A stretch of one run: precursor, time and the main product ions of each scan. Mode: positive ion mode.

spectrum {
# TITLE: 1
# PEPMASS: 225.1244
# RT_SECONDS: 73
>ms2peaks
84.0454: 32
84.0819: 7
86.0961: 62
87.0968: 6
113.0706: 4
129.0672: 5
129.1029: 3
134.0968: 40
135.1029: 4
144.0801: 14
147.0964: 4
161.1075: 52
162.1098: 5
179.1193: 7
197.1296: 100
198.1314: 7
208.0975: 6
225.1254: 61
}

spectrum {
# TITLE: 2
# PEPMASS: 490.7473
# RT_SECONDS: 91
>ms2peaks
84.0807: 3
110.0712: 8
116.0711: 11
120.0815: 5
129.1025: 6
171.0777: 3
182.0460: 9
217.1344: 3
229.1563: 36
244.1300: 6
245.1301: 6
261.1264: 4
263.0697: 7
341.1850: 5
360.6880: 100
361.1899: 37
361.6922: 10
488.2477: 4
}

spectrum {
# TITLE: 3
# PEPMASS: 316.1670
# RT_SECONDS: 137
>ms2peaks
86.0970: 9
104.0536: 17
112.0876: 12
129.1034: 4
141.1033: 5
183.1253: 13
183.1492: 5
188.0962: 21
197.1306: 4
200.1523: 17
201.1248: 11
202.0939: 6
213.0873: 11
227.1146: 5
229.1563: 35
255.1089: 7
272.1370: 100
273.1387: 8
}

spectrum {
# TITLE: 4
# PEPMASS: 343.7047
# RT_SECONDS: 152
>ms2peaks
86.0965: 19
112.0876: 22
120.0821: 13
127.0880: 16
142.0986: 34
142.1243: 8
155.0817: 10
156.0959: 13
169.1087: 27
186.1372: 28
197.1043: 11
214.1314: 41
215.1396: 12
217.1359: 8
229.1567: 100
230.1604: 8
243.1352: 14
311.1834: 10
}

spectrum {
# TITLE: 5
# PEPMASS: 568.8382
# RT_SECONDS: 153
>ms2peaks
84.0807: 4
86.0966: 5
115.0868: 5
129.1025: 8
133.0615: 4
197.1299: 3
198.1245: 8
213.0887: 10
226.1195: 23
230.1147: 100
231.1174: 12
339.2035: 8
468.2461: 5
}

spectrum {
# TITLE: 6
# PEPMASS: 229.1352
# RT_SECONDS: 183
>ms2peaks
108.0453: 82
109.0481: 4
120.0838: 3
148.0772: 100
149.0792: 11
229.1356: 79
}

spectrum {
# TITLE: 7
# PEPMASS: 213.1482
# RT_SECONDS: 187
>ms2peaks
84.9608: 4
93.0493: 3
93.0574: 4
109.0491: 4
110.0729: 9
135.0778: 3
139.0763: 4
140.1320: 2
165.0807: 3
167.0612: 3
169.0660: 3
177.1059: 4
184.1522: 3
186.0772: 3
186.1226: 3
197.0893: 2
213.1489: 100
}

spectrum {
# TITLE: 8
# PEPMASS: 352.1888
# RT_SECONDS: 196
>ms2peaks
84.0783: 6
115.0886: 6
123.0587: 16
139.0555: 6
179.1170: 34
180.1350: 6
194.1233: 7
221.1262: 8
222.0887: 5
227.0613: 6
229.1671: 9
233.1948: 6
235.1103: 100
236.1119: 7
261.1000: 7
308.1855: 6
341.6601: 7
352.1909: 39
}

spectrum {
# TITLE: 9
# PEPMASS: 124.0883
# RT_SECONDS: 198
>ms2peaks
83.0108: 7
97.0225: 5
99.0255: 6
106.0739: 10
110.9456: 6
117.9563: 5
124.0873: 100
}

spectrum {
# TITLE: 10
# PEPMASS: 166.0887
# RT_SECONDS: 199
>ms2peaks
83.0606: 8
84.9344: 3
120.0800: 100
121.0777: 7
123.0578: 6
124.0655: 3
124.0903: 20
125.0723: 4
138.0995: 3
139.1230: 3
147.0928: 9
149.1148: 4
}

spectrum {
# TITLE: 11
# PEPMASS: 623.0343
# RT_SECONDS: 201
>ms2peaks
212.9162: 26
243.9442: 44
245.9379: 80
246.9224: 36
247.9332: 34
248.9177: 23
265.9434: 25
267.9413: 26
287.9480: 20
289.9429: 34
331.9563: 28
413.9740: 20
455.9861: 26
475.9906: 29
477.9883: 44
540.0045: 61
558.0184: 33
623.0315: 100
}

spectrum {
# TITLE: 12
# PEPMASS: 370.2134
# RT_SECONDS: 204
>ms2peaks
86.0980: 13
132.1009: 5
156.0773: 5
160.0541: 11
178.0608: 46
179.0577: 4
183.1514: 19
188.0438: 7
206.0543: 26
207.0561: 4
211.1411: 8
229.1562: 56
230.1591: 9
269.1631: 4
273.1360: 100
274.1387: 13
301.1283: 55
302.1379: 9
}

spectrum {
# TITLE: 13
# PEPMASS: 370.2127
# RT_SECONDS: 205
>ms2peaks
86.0947: 11
178.0627: 56
183.1523: 20
185.0927: 6
188.0463: 17
206.0587: 49
207.0666: 6
211.1530: 9
229.1562: 76
230.1622: 12
244.1314: 6
273.1350: 100
274.1380: 7
275.1298: 6
301.0967: 7
301.1309: 78
302.1362: 10
307.1955: 6
}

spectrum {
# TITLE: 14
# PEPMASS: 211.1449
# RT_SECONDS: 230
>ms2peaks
86.1006: 9
87.0099: 7
95.0800: 9
97.0639: 5
98.0597: 31
110.0642: 5
140.0811: 6
141.0998: 7
144.0878: 7
153.0694: 5
154.0715: 17
166.0681: 7
168.0790: 6
169.0109: 5
169.0763: 16
183.1535: 26
193.0786: 15
211.1421: 100
}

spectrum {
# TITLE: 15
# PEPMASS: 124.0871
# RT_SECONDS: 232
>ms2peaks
79.0515: 4
83.0596: 6
106.0751: 6
112.0455: 10
119.0174: 7
124.0888: 100
}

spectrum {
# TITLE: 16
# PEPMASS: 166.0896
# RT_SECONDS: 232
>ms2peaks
84.9588: 36
102.9640: 12
120.0812: 100
120.9792: 13
121.0849: 15
124.0837: 40
125.9864: 8
131.0204: 9
138.0861: 7
143.0837: 15
148.0881: 8
152.0575: 15
}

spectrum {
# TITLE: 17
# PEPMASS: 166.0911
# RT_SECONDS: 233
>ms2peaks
84.9594: 25
102.9678: 5
120.0797: 100
121.0851: 6
124.0847: 27
125.0830: 6
125.9881: 6
129.1026: 6
131.0531: 9
133.0750: 6
139.1254: 9
144.0027: 15
147.0927: 9
148.0857: 6
150.0571: 6
166.0920: 20
}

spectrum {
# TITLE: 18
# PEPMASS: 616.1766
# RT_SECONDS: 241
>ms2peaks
243.9372: 9
245.9358: 7
393.9631: 7
466.0826: 7
468.1016: 8
469.1177: 7
482.1170: 13
483.1270: 17
495.1295: 7
496.1408: 9
497.1419: 37
498.1489: 46
499.1522: 14
555.1666: 7
557.1636: 67
558.1633: 33
614.1879: 9
616.1768: 100
}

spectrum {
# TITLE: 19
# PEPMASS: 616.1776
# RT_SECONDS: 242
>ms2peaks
245.9380: 3
287.9479: 2
468.0992: 4
470.1235: 2
481.1021: 4
482.1185: 4
483.1253: 7
495.1413: 3
496.1438: 5
497.1418: 20
498.1482: 28
499.1528: 13
555.1731: 4
557.1637: 40
558.1674: 16
559.1687: 4
614.1733: 9
616.1765: 100
}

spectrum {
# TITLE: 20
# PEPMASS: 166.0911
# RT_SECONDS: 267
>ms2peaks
82.0249: 13
83.0494: 10
84.9601: 6
103.0557: 8
120.0815: 100
122.0859: 9
124.0868: 30
125.9856: 8
126.0842: 11
131.0477: 18
137.1097: 5
139.1204: 7
142.0381: 12
142.9679: 9
143.9994: 19
150.0847: 7
}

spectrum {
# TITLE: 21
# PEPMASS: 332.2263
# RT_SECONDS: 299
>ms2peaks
88.0771: 6
97.0966: 9
104.0511: 27
105.0539: 10
133.0308: 32
150.0597: 100
151.0670: 7
164.0481: 10
171.0297: 7
184.9569: 10
187.1481: 6
201.1228: 10
204.0652: 10
238.1994: 7
271.0598: 9
280.1169: 14
322.2198: 9
330.3345: 36
}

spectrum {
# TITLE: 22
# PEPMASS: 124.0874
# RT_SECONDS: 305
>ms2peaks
82.0149: 7
83.0600: 8
106.0740: 11
107.0645: 3
115.9625: 5
124.0888: 100
}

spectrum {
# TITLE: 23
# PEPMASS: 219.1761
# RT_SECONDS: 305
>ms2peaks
79.0550: 7
88.9511: 5
121.0657: 5
146.1092: 10
147.0841: 5
161.0923: 9
161.1321: 6
163.1156: 5
172.9822: 8
174.1230: 8
177.1161: 6
180.1028: 5
194.9652: 4
201.1054: 5
202.1174: 4
203.1430: 11
204.1460: 4
219.1763: 100
}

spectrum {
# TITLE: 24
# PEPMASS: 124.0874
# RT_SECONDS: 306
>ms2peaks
83.0603: 8
105.0766: 5
106.0747: 20
124.0885: 100
}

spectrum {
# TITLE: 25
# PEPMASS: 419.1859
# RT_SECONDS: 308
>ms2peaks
90.9787: 6
121.0981: 6
130.0502: 7
149.0303: 6
153.0570: 7
156.0789: 6
156.9854: 7
171.1065: 6
176.0324: 7
180.8844: 6
193.0935: 7
196.9418: 10
200.9291: 7
233.1559: 7
243.0607: 6
312.0587: 6
400.1436: 6
419.1841: 100
}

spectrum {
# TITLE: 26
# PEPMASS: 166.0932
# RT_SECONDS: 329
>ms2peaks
84.9505: 14
107.0611: 17
120.0796: 44
121.0891: 13
124.0864: 100
125.0734: 20
139.1223: 13
145.0037: 13
148.0736: 10
150.0630: 10
}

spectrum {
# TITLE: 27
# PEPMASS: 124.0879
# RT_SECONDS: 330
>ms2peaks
79.0560: 4
83.0627: 8
106.0558: 4
108.0334: 5
124.0887: 100
}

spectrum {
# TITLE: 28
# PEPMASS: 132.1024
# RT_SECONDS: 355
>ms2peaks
86.0964: 100
97.0144: 5
132.1037: 65
}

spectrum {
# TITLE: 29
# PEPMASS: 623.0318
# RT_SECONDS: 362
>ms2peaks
243.9398: 35
245.9378: 66
246.9220: 42
247.9330: 44
269.9406: 29
274.9362: 31
287.9476: 27
331.9573: 56
351.9590: 32
393.9705: 54
413.9798: 27
415.9760: 32
455.9924: 55
475.9914: 38
477.9894: 48
540.0032: 100
558.0129: 39
623.0373: 88
}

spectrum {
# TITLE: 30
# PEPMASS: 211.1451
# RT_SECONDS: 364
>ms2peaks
86.0745: 5
99.0698: 4
114.0908: 9
138.1295: 5
148.9377: 4
151.0805: 4
159.0921: 4
168.0775: 4
169.0692: 10
169.9839: 5
170.0749: 5
175.0943: 5
183.1539: 6
195.0627: 6
198.1160: 4
211.1468: 100
}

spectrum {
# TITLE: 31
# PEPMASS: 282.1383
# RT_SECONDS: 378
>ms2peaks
170.0564: 15
186.0733: 12
192.0676: 12
200.0783: 16
204.0821: 12
207.0961: 22
215.1115: 41
222.1116: 44
222.7854: 12
223.1243: 12
231.1252: 17
241.1233: 39
243.1269: 27
244.1185: 12
252.1286: 100
259.1337: 36
264.1302: 14
282.1410: 19
}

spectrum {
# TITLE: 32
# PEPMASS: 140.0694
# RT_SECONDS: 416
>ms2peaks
114.0940: 11
121.0768: 11
121.9579: 10
122.0625: 7
140.0696: 100
}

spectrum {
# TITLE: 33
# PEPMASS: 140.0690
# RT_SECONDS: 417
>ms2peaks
95.0602: 7
96.0822: 15
122.0669: 8
140.0676: 100
}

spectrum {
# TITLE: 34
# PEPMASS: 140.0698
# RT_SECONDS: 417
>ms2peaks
95.0489: 5
114.0884: 18
122.0263: 5
140.0694: 100
}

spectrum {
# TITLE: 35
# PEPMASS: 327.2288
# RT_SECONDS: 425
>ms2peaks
81.0739: 15
112.1204: 13
130.1383: 10
135.1186: 23
139.1142: 11
172.0002: 10
181.1624: 14
183.1176: 13
193.2014: 10
199.2340: 9
206.9232: 10
265.2572: 11
267.2720: 9
279.1198: 11
310.1223: 11
311.1482: 11
325.1880: 13
327.2280: 100
}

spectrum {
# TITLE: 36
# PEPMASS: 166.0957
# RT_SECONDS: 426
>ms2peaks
83.0537: 10
84.0652: 5
85.0821: 6
107.0676: 8
120.0823: 32
121.0878: 7
124.0873: 100
125.0736: 9
125.9822: 6
126.0668: 3
149.0708: 5
166.0969: 71
}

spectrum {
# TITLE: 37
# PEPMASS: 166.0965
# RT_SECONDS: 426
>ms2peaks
83.0512: 11
84.0430: 9
96.0746: 9
103.0547: 15
118.0608: 9
120.0834: 52
124.0872: 100
125.0796: 20
148.0780: 3
149.0656: 8
150.1033: 5
166.0979: 93
}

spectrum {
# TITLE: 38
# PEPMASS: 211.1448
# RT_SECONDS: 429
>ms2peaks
86.0993: 40
98.0449: 7
127.0907: 9
151.0845: 6
153.0690: 10
154.0770: 7
155.0554: 6
168.0796: 15
169.0743: 7
170.1819: 14
183.1439: 14
185.0119: 7
198.0855: 8
211.1485: 100
}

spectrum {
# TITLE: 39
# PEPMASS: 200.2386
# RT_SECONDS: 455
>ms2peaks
100.0401: 9
114.9536: 8
200.2392: 100
}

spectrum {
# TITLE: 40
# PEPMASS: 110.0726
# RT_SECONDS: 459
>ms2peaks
84.0545: 11
88.5045: 10
98.5050: 11
98.6121: 5
99.5188: 10
110.0723: 100
}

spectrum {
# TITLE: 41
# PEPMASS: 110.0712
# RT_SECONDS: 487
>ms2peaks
83.0603: 15
88.0044: 8
106.0189: 7
110.0696: 100
}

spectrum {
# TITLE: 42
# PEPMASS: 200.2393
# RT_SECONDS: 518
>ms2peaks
119.0519: 7
125.9573: 6
140.1514: 6
145.0731: 8
159.0289: 7
187.9674: 5
188.0996: 4
200.2388: 100
}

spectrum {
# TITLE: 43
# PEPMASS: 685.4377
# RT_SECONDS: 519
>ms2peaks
280.2646: 8
311.2601: 4
547.4727: 100
548.4771: 27
549.4877: 17
685.4367: 24
}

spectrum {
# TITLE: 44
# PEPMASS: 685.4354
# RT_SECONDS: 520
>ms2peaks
95.0848: 4
135.1173: 3
164.0105: 4
280.2668: 8
311.2546: 5
547.4723: 100
548.4756: 30
549.4854: 17
685.4369: 31
}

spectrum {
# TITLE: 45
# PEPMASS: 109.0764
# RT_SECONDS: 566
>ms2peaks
88.0019: 7
109.0751: 100
}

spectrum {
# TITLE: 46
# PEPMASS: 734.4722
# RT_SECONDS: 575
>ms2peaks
120.9655: 5
124.9380: 4
142.9489: 6
164.0090: 8
167.9804: 15
185.9933: 10
301.2107: 5
355.2796: 5
413.2061: 12
415.2266: 7
435.1813: 5
437.2107: 5
478.2307: 9
563.5050: 4
589.5133: 5
590.5305: 5
591.5366: 8
734.4713: 100
}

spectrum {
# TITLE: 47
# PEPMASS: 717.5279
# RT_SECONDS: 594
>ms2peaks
95.0853: 3
120.9667: 5
164.0085: 8
575.5059: 100
576.5093: 33
577.5174: 26
578.5244: 5
713.4938: 8
714.4962: 14
715.5071: 5
}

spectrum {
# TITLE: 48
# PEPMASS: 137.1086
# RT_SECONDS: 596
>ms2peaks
81.0578: 8
84.0534: 3
94.0613: 6
120.0581: 10
121.0804: 6
121.0956: 7
122.0702: 5
137.1079: 100
}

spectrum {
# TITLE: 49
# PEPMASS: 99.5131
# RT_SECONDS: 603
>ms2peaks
74.9382: 5
78.9971: 4
83.9698: 4
83.9994: 4
84.1201: 6
87.0048: 14
87.9302: 4
88.0054: 47
89.0033: 5
90.9486: 3
96.0108: 11
97.0102: 100
98.0069: 15
}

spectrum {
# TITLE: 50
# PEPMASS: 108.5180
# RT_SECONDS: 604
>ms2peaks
78.0008: 9
86.0079: 6
87.0046: 100
95.0123: 5
96.0097: 84
98.0157: 4
105.0136: 4
106.0155: 5
}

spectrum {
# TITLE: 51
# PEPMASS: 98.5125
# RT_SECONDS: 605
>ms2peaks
77.9988: 7
86.0072: 7
87.0042: 100
88.0032: 11
90.9488: 4
96.0096: 92
97.0106: 19
}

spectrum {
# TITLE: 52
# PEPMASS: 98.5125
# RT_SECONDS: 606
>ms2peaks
77.9993: 8
87.0042: 100
90.9485: 4
95.0119: 4
96.0096: 85
97.0095: 15
}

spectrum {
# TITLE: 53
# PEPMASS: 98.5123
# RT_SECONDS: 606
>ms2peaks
77.9997: 6
86.0062: 5
87.0039: 100
88.0048: 3
90.9470: 5
95.0111: 4
96.0095: 93
97.0099: 9
}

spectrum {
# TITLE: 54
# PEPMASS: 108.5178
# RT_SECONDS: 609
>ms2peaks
78.0002: 7
86.0074: 9
87.0043: 100
95.0119: 7
96.0096: 81
105.0143: 8
}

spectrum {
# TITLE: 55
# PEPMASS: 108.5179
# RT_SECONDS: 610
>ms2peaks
77.9996: 7
86.0067: 10
87.0047: 100
95.0114: 4
96.0100: 80
99.0142: 5
105.0152: 9
}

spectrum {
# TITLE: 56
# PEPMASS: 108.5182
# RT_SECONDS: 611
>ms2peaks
77.9982: 8
86.0044: 9
87.0049: 100
95.0131: 7
96.0096: 89
97.0133: 3
99.0135: 3
105.0160: 9
}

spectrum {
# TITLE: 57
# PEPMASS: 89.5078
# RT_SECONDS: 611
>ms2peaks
77.9995: 11
86.0056: 3
87.0046: 100
}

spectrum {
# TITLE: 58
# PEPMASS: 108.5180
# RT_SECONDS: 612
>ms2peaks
78.0004: 4
86.0068: 10
87.0046: 100
95.0121: 8
96.0095: 76
105.0149: 7
}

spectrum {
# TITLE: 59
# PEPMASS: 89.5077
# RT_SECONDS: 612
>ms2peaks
77.9995: 14
86.0062: 3
87.0045: 100
}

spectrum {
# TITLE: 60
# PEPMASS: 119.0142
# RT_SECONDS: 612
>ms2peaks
75.9240: 9
79.0559: 9
87.0034: 9
90.9469: 10
94.9467: 27
96.0094: 100
96.8547: 19
97.0054: 10
97.0287: 47
97.9577: 9
100.9450: 10
105.0150: 37
108.0185: 21
109.0186: 11
111.9650: 11
113.9631: 53
115.9769: 10
119.0105: 13
}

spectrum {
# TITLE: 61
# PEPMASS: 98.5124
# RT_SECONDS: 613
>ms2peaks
77.9998: 11
87.0045: 100
88.0051: 4
90.9467: 4
96.0096: 68
97.0087: 4
}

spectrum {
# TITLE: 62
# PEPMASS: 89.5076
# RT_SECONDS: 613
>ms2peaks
77.9979: 6
87.0045: 100
88.0046: 3
}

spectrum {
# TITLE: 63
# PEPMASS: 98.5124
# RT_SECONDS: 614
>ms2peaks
77.9991: 11
87.0045: 100
90.9485: 6
95.0120: 5
96.0093: 79
97.0105: 6
}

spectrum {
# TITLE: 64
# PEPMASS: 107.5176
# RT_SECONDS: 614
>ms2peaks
76.9880: 12
79.9422: 5
86.0048: 75
87.0034: 18
88.0055: 14
89.9603: 8
93.0189: 24
95.0108: 100
96.0109: 12
104.0166: 18
}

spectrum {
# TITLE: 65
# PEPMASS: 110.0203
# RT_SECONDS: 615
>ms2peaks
77.9991: 9
86.0077: 4
87.0041: 100
96.0094: 64
97.0101: 5
99.0133: 5
105.0150: 6
110.0194: 3
}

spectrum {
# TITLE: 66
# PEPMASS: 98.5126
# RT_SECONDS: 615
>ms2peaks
77.9983: 7
86.0076: 4
87.0046: 100
90.9475: 7
95.0123: 4
96.0097: 98
97.0107: 8
}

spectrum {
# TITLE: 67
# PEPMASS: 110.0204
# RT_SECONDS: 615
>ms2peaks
77.9994: 7
87.0043: 100
96.0097: 61
97.0094: 5
99.0134: 6
105.0142: 5
106.0145: 3
}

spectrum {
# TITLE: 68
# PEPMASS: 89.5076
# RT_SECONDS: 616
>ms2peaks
78.0004: 6
86.0087: 4
87.0045: 100
}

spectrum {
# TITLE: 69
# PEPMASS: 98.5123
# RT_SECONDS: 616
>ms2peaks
77.9984: 6
86.0076: 10
87.0043: 100
90.9470: 7
96.0096: 100
97.0105: 5
}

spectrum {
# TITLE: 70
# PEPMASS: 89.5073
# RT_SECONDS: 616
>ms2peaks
77.9985: 4
86.0083: 4
87.0044: 100
}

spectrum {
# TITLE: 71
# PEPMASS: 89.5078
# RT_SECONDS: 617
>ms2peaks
77.9990: 5
87.0042: 100
}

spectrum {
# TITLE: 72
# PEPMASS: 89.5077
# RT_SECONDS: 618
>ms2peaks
77.9989: 6
86.0068: 5
87.0043: 100
}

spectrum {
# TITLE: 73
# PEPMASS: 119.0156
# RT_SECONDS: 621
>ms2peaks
75.9255: 12
78.9878: 18
89.9653: 13
90.9024: 17
94.9444: 20
96.0085: 27
97.9523: 11
99.9411: 12
106.0178: 13
107.0192: 18
108.0082: 20
112.9861: 14
113.9639: 100
114.9647: 9
115.9590: 11
}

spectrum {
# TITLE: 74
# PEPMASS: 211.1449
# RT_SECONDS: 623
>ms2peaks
84.9596: 5
86.0989: 19
98.0592: 6
110.0730: 3
113.0326: 4
114.0927: 6
120.9810: 3
126.0761: 4
129.9329: 4
138.1379: 6
151.9376: 3
154.0689: 9
169.1087: 4
171.9599: 3
176.9847: 4
183.1483: 10
192.9684: 4
211.1463: 100
}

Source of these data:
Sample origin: Escherichia coli
Mass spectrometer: maXis 4G
Preparation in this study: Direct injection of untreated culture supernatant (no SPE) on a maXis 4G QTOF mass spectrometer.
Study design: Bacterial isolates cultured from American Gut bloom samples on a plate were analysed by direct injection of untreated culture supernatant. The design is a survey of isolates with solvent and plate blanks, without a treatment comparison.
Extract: untreated, no SPE
Material: culture supernatant
Setting: American Gut bloom isolates
Method: direct injection, maXis 4G
Title: AMG Bloom Attack untreated supernatant
Repository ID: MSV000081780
